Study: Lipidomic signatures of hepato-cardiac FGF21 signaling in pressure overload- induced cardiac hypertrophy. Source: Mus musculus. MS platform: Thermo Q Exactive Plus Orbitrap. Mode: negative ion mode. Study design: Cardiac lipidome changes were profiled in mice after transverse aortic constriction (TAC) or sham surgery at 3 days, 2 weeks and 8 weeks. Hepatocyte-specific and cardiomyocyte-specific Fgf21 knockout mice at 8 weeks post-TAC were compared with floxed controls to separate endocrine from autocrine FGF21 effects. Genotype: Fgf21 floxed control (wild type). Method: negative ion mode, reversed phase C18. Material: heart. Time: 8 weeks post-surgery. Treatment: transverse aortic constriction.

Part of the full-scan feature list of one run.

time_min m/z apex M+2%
7.18 669.0390 5.8e4 -
7.18 565.0486 5.8e4 -
7.20 814.5011 2.3e5 -
7.20 745.8437 1.0e5 -
7.20 309.1743 9.2e4 -
7.20 211.8465 8.6e4 -
7.20 513.0188 7.5e4 -
7.20 187.0965 7.2e4 -
7.20 701.5837 6.7e4 -
7.20 587.0351 6.3e4 -
7.20 231.9311 6.1e4 -
7.21 894.4444 3.3e5 -
7.21 265.1479 2.4e5 -
7.21 311.1637 1.7e5 -
7.21 726.6457 1.3e5 -
7.21 1488.0434 8.7e4 -
7.21 878.4279 8.4e4 -
7.21 413.0256 7.3e4 -
7.21 497.0243 6.0e4 -
7.21 421.0121 5.9e4 -
7.21 559.0213 5.8e4 -
7.23 181.8561 8.1e4 -
7.23 381.0197 6.5e4 -
7.23 267.0097 6.2e4 -
7.24 894.5662 2.3e5 -
7.24 214.8456 1.4e5 -
7.24 214.8506 1.4e5 -
7.24 156.9797 1.0e5 -
7.24 279.1637 8.6e4 -
7.24 298.9960 6.2e4 -
7.26 209.8490 2.0e5 -
7.26 176.8581 1.9e5 -
7.26 954.4043 1.4e5 -
7.26 325.1807 1.3e5 -
7.26 1489.0467 1.1e5 -
7.26 555.0290 7.4e4 -
7.26 283.0012 7.2e4 -
7.26 527.0348 7.2e4 -
7.26 184.8576 7.2e4 -
7.27 924.4721 1.7e5 -
7.27 207.8777 1.7e5 -
7.27 293.1796 7.0e4 -
7.29 925.4530 1.3e5 -
7.29 839.6193 1.3e5 -
7.29 212.8449 9.2e4 -
7.29 234.9995 6.7e4 -
7.30 781.5026 3.1e5 -
7.30 725.6422 2.8e5 -
7.30 473.2827 2.7e5 -
7.30 182.8605 2.5e5 -
7.30 210.8478 2.2e5 -
7.30 180.8548 1.7e5 -
7.30 179.8559 1.3e5 -
7.30 180.9883 8.7e4 -
7.30 575.0527 7.5e4 -
7.30 792.5471 7.1e4 -
7.30 479.0338 6.5e4 -
7.30 213.8463 6.4e4 -
7.30 203.8773 6.0e4 -
7.30 455.0142 6.0e4 -
7.30 845.5974 5.9e4 -
7.30 300.9918 5.9e4 -
7.30 435.0277 5.7e4 -
7.32 176.8582 1.7e5 -
7.32 248.8255 1.5e5 -
7.32 208.8483 1.4e5 -
7.32 166.0861 1.0e5 -
7.32 298.1565 1.0e5 -
7.32 878.4542 9.2e4 -
7.32 367.0037 7.3e4 -
7.32 220.9836 6.7e4 -
7.32 202.9928 6.5e4 -
7.32 655.0604 5.8e4 -
7.33 840.4494 3.8e5 25
7.33 848.5810 2.3e5 24
7.33 218.9879 1.1e5 -
7.33 916.4053 8.9e4 -
7.33 545.0259 8.3e4 -
7.33 827.5651 8.1e4 -
7.33 808.5508 7.9e4 -
7.33 579.0278 7.5e4 -
7.33 621.0382 6.0e4 -
7.35 179.8590 2.2e5 -
7.35 889.4531 1.9e5 -
7.35 915.4054 6.9e4 -
7.36 178.8577 4.0e5 -
7.36 182.8554 2.3e5 -
7.36 870.4599 1.4e5 -
7.36 211.8492 1.1e5 -
7.36 529.0308 7.9e4 -
7.36 731.6230 6.2e4 -
7.36 591.0471 5.8e4 -
7.38 888.4503 1.8e5 -
7.38 205.0085 6.1e4 -
7.38 463.0226 5.9e4 -
7.39 944.4108 4.0e5 60
7.39 840.5170 1.8e5 -
7.39 176.8581 1.6e5 -
7.39 856.5988 1.0e5 -
7.39 197.0022 7.0e4 -
7.39 734.5141 7.0e4 -
7.39 559.0413 6.4e4 -
7.39 651.0485 6.1e4 -
7.40 174.8597 3.9e5 -
7.40 212.8486 2.9e5 -
7.40 326.1881 2.3e5 -
7.40 206.8499 1.8e5 -
7.40 730.6193 1.8e5 -
7.40 338.8580 1.4e5 -
7.40 938.4495 7.5e4 -
7.40 247.8237 7.2e4 -
7.40 911.4300 7.2e4 -
7.40 539.0348 5.8e4 -
7.42 242.8232 2.7e5 -
7.42 333.8566 2.5e5 -
7.42 920.4603 2.2e5 -
7.42 330.8574 2.2e5 -
7.42 776.5403 1.4e5 -
7.42 205.8769 1.3e5 -
7.42 161.9123 1.2e5 -
7.42 840.6219 9.2e4 -
7.42 415.0215 8.9e4 -
7.42 304.8660 8.5e4 -
7.42 253.1193 6.7e4 -
7.42 545.0429 6.2e4 -
7.42 894.5503 5.8e4 -
7.44 240.8249 4.0e5 -
7.44 836.5463 3.6e5 15
7.44 176.8584 1.7e5 -
7.44 335.8566 1.4e5 -
7.44 201.8790 1.1e5 -
7.44 204.8781 1.0e5 -
7.44 202.8563 8.0e4 -
7.44 230.9881 7.2e4 -
7.44 156.0653 7.0e4 -
7.44 206.8783 6.8e4 -
7.44 327.1806 6.8e4 -
7.44 176.0706 5.9e4 -
7.44 762.5667 5.7e4 -
7.45 813.5493 2.9e5 -
7.45 248.8257 2.6e5 -
7.45 334.8555 2.2e5 -
7.45 340.2036 1.4e5 -
7.46 245.8242 2.4e5 -
7.46 258.9008 1.7e5 -
7.46 243.9057 1.1e5 -
7.46 465.0179 7.0e4 -
7.48 336.8562 3.1e5 -
7.48 297.1465 7.3e4 -
7.48 222.9993 7.1e4 -
7.51 201.8581 2.8e5 -
7.51 826.5623 1.3e5 -
7.51 332.8558 1.1e5 -
7.51 814.5526 9.0e4 -
7.53 199.8502 3.1e5 -
7.53 1207.7696 1.9e5 -
7.53 752.5246 1.2e5 -
7.53 861.5937 1.0e5 -
7.53 235.1085 6.4e4 -
7.53 257.0050 6.2e4 -
7.53 243.9529 6.1e4 -
7.55 216.8531 1.2e5 -
7.55 913.4536 1.1e5 -
7.55 875.5658 8.0e4 -
7.55 897.4597 7.8e4 -
7.55 864.4502 6.2e4 -
7.55 763.5415 5.8e4 -
7.56 198.8635 1.1e5 -
7.56 212.9101 1.0e5 -
7.56 321.0178 6.4e4 -
7.57 244.8970 2.4e5 -
7.57 198.9034 1.0e5 -
7.57 753.5281 7.7e4 -
7.58 245.8946 1.8e5 -
7.58 174.9549 1.1e5 -
7.58 161.8882 7.5e4 -
7.58 303.0073 5.8e4 -
7.60 794.5718 7.2e4 -
7.60 227.9066 6.9e4 -
7.61 183.9162 8.7e4 -
7.62 766.5400 3.3e5 17
7.62 186.1125 1.4e5 -
7.62 359.8461 8.4e4 -
7.62 218.1292 6.7e4 -
7.62 742.6327 6.5e4 -
7.62 264.9907 6.3e4 -
7.63 172.0967 3.8e5 -
7.63 800.5453 3.5e5 -
7.63 342.8556 1.1e5 -
7.63 219.1132 1.0e5 -
7.63 291.0074 9.0e4 -
7.63 337.0296 8.9e4 -
7.63 401.0058 8.8e4 -
7.63 229.0088 8.2e4 -
7.63 224.9951 7.7e4 -
7.63 230.9877 7.1e4 -
7.63 187.0966 6.9e4 -
7.63 341.8577 6.5e4 -
7.63 273.0168 6.5e4 -
7.63 368.9995 6.3e4 -
7.63 182.9864 6.3e4 -
7.63 573.0371 6.1e4 -
7.63 757.5030 6.1e4 -
7.63 487.0207 6.0e4 -
7.65 778.5609 4.0e5 11
7.65 259.0009 7.8e4 -
7.65 561.0371 7.4e4 -
7.65 339.0086 7.3e4 -
7.66 763.6046 1.0e5 -
7.66 250.9947 8.6e4 -
7.67 200.9972 8.4e4 -
7.67 501.0363 7.6e4 -
7.67 583.0398 6.8e4 -
7.67 265.0106 6.8e4 -
7.67 455.0141 5.8e4 -
7.68 341.0041 9.0e4 -
7.68 437.0234 6.2e4 -
7.68 559.0408 5.9e4 -
7.69 234.9290 1.2e5 -
7.69 371.0152 7.2e4 -
7.69 174.8869 7.0e4 -
7.69 657.0565 6.5e4 -
7.69 491.0339 6.2e4 -
7.69 369.0361 6.1e4 -
7.70 198.9408 3.7e5 -
7.70 799.5495 3.6e5 -
7.70 222.8776 3.4e5 -
7.70 233.9302 1.0e5 -
7.70 383.0154 8.2e4 -
7.70 212.9972 7.1e4 -
7.70 593.0437 7.0e4 -
7.70 235.9304 6.8e4 -
7.70 551.0333 6.3e4 -
7.70 511.0398 5.9e4 -
7.72 798.5451 3.8e5 -
7.72 189.8879 3.3e5 -
7.72 155.8857 3.2e5 -
7.72 160.8849 2.7e5 -
7.72 157.8840 2.1e5 -
7.72 1026.5232 2.0e5 -
7.72 543.0464 7.7e4 -
7.72 177.8878 6.9e4 -
7.73 192.8894 3.8e5 -
7.73 163.8864 2.3e5 -
7.73 216.8788 2.1e5 -
7.73 946.5804 1.8e5 -
7.73 218.8769 1.6e5 -
7.75 186.8869 3.4e5 -
7.75 992.5690 3.2e5 -
7.75 1027.5226 2.8e5 -
7.75 870.4455 1.8e5 -
7.75 913.5806 1.1e5 -
7.75 180.9722 1.1e5 -
7.75 180.8891 9.1e4 -
7.75 447.0275 8.2e4 -
7.75 419.0327 8.2e4 -
7.75 451.0392 6.9e4 -
7.75 239.0139 6.7e4 -
7.75 334.9969 6.6e4 -
7.75 297.0166 6.1e4 -
7.75 629.0247 5.8e4 -
7.76 219.8779 2.9e5 -
7.76 871.4453 1.8e5 -
7.76 887.5649 1.4e5 -
7.76 355.0201 1.2e5 -
7.76 877.7383 9.8e4 -
7.78 158.8848 3.6e5 -
7.78 220.8768 3.0e5 -
7.78 224.8796 1.8e5 -
7.78 178.8872 1.7e5 -
7.78 870.5624 1.4e5 -
7.78 871.5671 1.3e5 -
7.78 176.8862 1.3e5 -
7.78 172.8885 1.1e5 -
7.78 171.0188 7.2e4 -
7.78 493.0495 6.0e4 -
7.79 221.8781 1.7e5 -
7.79 862.5619 1.2e5 -
7.79 283.2641 1.2e5 -
7.79 175.8876 1.0e5 -
7.79 327.2330 1.0e5 -
7.79 206.9717 8.8e4 -
7.79 816.5559 7.8e4 -
7.79 222.9994 6.8e4 -
7.79 565.0487 6.6e4 -
7.81 822.4391 3.5e5 -
7.81 838.4328 1.2e5 -
7.81 214.9929 8.5e4 -
7.81 307.0021 7.5e4 -
7.81 232.9294 6.9e4 -
7.82 900.3932 2.1e5 -
7.82 319.0022 6.9e4 -
7.83 905.6112 3.7e5 -
7.83 802.5405 1.1e5 -
7.83 339.0083 1.0e5 -
7.83 897.3921 9.7e4 -
7.83 661.0306 7.2e4 -
7.85 215.0091 1.6e5 -
7.85 230.9871 7.7e4 -
7.85 177.8878 7.1e4 -
7.85 575.0526 6.9e4 -
7.86 543.0465 9.8e4 -
7.86 947.5819 8.2e4 -
7.86 371.0149 7.4e4 -
7.86 593.0433 7.1e4 -
7.86 474.2861 6.8e4 -
7.86 253.1192 6.6e4 -
7.86 235.1084 6.4e4 -
7.86 240.9901 6.0e4 -
7.88 186.9977 1.1e5 -
7.88 177.8588 8.2e4 -
7.88 505.0117 8.1e4 -
7.88 501.0363 8.1e4 -
7.88 643.0396 7.6e4 -
7.88 569.0240 5.9e4 -
7.89 926.4112 1.6e5 -
7.89 923.4110 1.0e5 84
7.89 367.0036 6.5e4 -
7.89 639.0659 6.3e4 -
7.89 331.0225 6.1e4 -
7.89 477.0180 5.8e4 -
7.89 174.8597 5.8e4 -
7.90 202.9387 4.0e5 -
7.90 848.4542 3.9e5 -
7.90 864.4505 1.5e5 -
7.90 837.5855 1.0e5 -
7.90 465.0178 7.0e4 -
7.90 160.9726 6.7e4 -
7.91 158.8918 3.7e5 -
7.91 897.4576 2.1e5 -
7.91 236.9298 1.4e5 -
7.91 896.4596 1.2e5 -
7.91 1483.0941 1.0e5 -
7.91 333.0183 8.6e4 -
7.91 231.0046 6.7e4 -
7.93 233.0038 9.2e4 -
7.93 718.5240 9.0e4 -
7.93 762.5085 7.3e4 -
7.93 369.0360 7.3e4 -
7.93 401.0055 6.6e4 -
7.93 771.0659 6.5e4 -
7.94 836.5813 1.4e5 -
7.94 832.7523 1.1e5 -
7.94 373.0106 8.8e4 -
7.94 283.0011 8.2e4 -
7.94 269.0023 6.7e4 -
7.94 230.9874 6.5e4 -
7.94 860.4550 6.4e4 -
7.95 201.9399 4.0e5 -
7.95 833.7589 3.2e5 -
7.95 718.5402 2.7e5 -
7.95 795.5516 1.3e5 -
7.95 1482.0909 1.1e5 -
7.95 846.5480 9.7e4 -
7.95 341.0041 9.0e4 -
7.95 251.1399 7.8e4 -
7.95 533.0424 7.0e4 -
7.95 647.0526 5.9e4 -
7.96 892.5385 1.2e5 -
7.96 768.5323 1.0e5 -
7.96 547.0215 7.3e4 -
7.96 308.9979 6.6e4 -
7.96 224.9975 6.1e4 -
7.97 814.5979 1.8e5 -
7.97 926.4920 9.6e4 -
7.97 782.5732 7.8e4 -
7.97 265.0105 7.5e4 -
7.97 255.2329 7.5e4 -
7.97 381.0195 6.5e4 -
7.97 218.1292 6.3e4 -
7.98 927.4904 1.4e5 -
7.98 243.0772 1.1e5 -
7.98 796.5548 7.2e4 -
7.98 413.0058 6.0e4 -
7.99 259.0008 9.9e4 -
7.99 341.8577 8.8e4 -
7.99 262.9949 7.2e4 -
7.99 202.9928 6.4e4 -
7.99 160.8876 5.9e4 -
8.01 859.5883 2.7e5 -
8.01 815.6011 1.1e5 -
8.01 437.0234 8.4e4 -
8.01 469.0296 7.5e4 -
8.01 742.6324 6.5e4 -
8.01 209.0034 6.2e4 -
8.02 226.9942 7.2e4 -
8.02 643.0404 6.3e4 -
8.02 417.0173 5.9e4 -
8.03 839.6191 1.0e5 -
8.03 342.8554 9.1e4 -
8.03 850.5971 6.8e4 -
8.03 368.9995 6.4e4 -
8.03 803.5651 5.8e4 -
8.04 246.9997 9.6e4 -
8.04 245.0039 8.1e4 -
8.04 212.9972 6.6e4 -
8.04 156.0653 6.3e4 -
8.06 174.9549 9.1e4 -
8.06 279.1714 7.5e4 -
8.06 305.0230 7.5e4 -
